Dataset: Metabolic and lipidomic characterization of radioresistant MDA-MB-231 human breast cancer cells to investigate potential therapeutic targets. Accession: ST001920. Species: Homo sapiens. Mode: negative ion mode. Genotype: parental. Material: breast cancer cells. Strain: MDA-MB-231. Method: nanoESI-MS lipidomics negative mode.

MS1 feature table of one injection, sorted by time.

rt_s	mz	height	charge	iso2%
25	630.7	3.2e3	-	-
25	775.5	2.9e3	-	-
25	844.5	2.9e3	-	-
25	859.6	2.8e3	-	-
25	620.0	2.6e3	-	-
25	821.5	2.4e3	-	-
25	641.5	2.2e3	-	-
25	659.2	2.0e3	-	-
25	509.1	5.3e3	-	-
25	718.5	5.2e3	-	-
25	558.4	4.2e3	-	-
25	784.1	3.7e3	-	-
25	805.6	3.4e3	-	-
25	834.5	3.2e3	-	-
25	569.4	2.9e3	-	-
25	749.6	2.8e3	-	-
25	844.4	2.7e3	-	-
25	773.6	2.4e3	-	-
25	1014.7	2.2e3	-	-
25	838.5	2.2e3	-	-
25	554.6	2.1e3	-	-
25	783.2	2.1e3	-	-
25	886.6	5.4e3	-	-
25	590.3	4.0e3	-	-
25	776.5	3.5e3	-	-
25	622.1	3.1e3	-	-
25	540.1	3.1e3	-	-
25	834.1	3.0e3	-	-
25	579.6	2.7e3	-	-
25	548.1	2.4e3	-	-
25	666.2	2.1e3	-	-
25	744.5	2.0e3	-	-
25	833.8	2.7e3	-	-
25	792.4	2.7e3	-	-
25	864.3	2.6e3	-	-
25	648.2	2.4e3	-	-
25	1096.7	2.1e3	-	-
25	538.9	5.3e3	-	-
25	561.6	5.1e3	-	-
25	508.9	5.1e3	-	-
25	887.2	4.4e3	-	-
25	810.3	3.4e3	-	-
25	864.8	2.8e3	1	-
25	719.6	2.6e3	1	-
25	820.4	2.3e3	-	-
25	633.4	2.1e3	-	-
25	781.5	2.0e3	-	-
25	838.9	2.0e3	-	-
25	579.0	3.1e3	-	-
25	1068.3	2.9e3	-	-
25	1062.5	2.8e3	-	-
25	549.0	2.5e3	-	-
25	618.9	2.3e3	-	-
25	1088.6	2.0e3	-	-
25	759.7	5.4e3	-	-
25	588.2	4.1e3	-	-
25	802.5	2.3e3	-	-
25	635.2	2.1e3	-	-
25	1060.0	2.0e3	-	-
26	597.3	3.8e3	-	-
26	889.7	3.3e3	1	-
26	590.5	3.1e3	-	-
26	623.1	2.3e3	-	-
26	857.5	2.1e3	-	-
26	836.6	4.6e3	-	-
26	580.1	4.2e3	-	-
26	864.5	3.8e3	-	-
26	607.5	2.9e3	-	-
26	831.7	2.9e3	-	-
26	1066.4	2.7e3	-	-
26	633.9	2.1e3	-	-
26	590.0	4.6e3	-	-
26	510.8	4.6e3	-	-
26	640.3	3.5e3	-	-
26	834.3	3.3e3	-	-
26	533.6	2.7e3	-	-
26	1088.6	2.1e3	-	-
26	1086.7	2.1e3	-	-
26	758.0	5.0e3	-	-
26	583.7	4.1e3	-	-
26	641.3	2.6e3	-	-
26	636.1	2.2e3	-	-
26	833.5	3.8e3	-	-
26	581.3	3.4e3	-	-
26	750.5	3.1e3	-	-
26	1065.0	2.9e3	-	-
26	1069.1	2.8e3	1	-
26	568.8	2.6e3	-	-
26	830.8	2.2e3	-	-
26	890.5	2.1e3	-	-
26	648.0	2.1e3	-	-
26	639.4	2.1e3	-	-
26	654.9	2.0e3	-	-
26	614.0	4.6e3	-	-
26	597.4	4.2e3	-	-
26	540.1	3.1e3	-	-
26	630.2	2.9e3	-	-
26	1063.1	2.9e3	-	-
26	732.0	2.2e3	-	-
26	1061.6	2.1e3	-	-
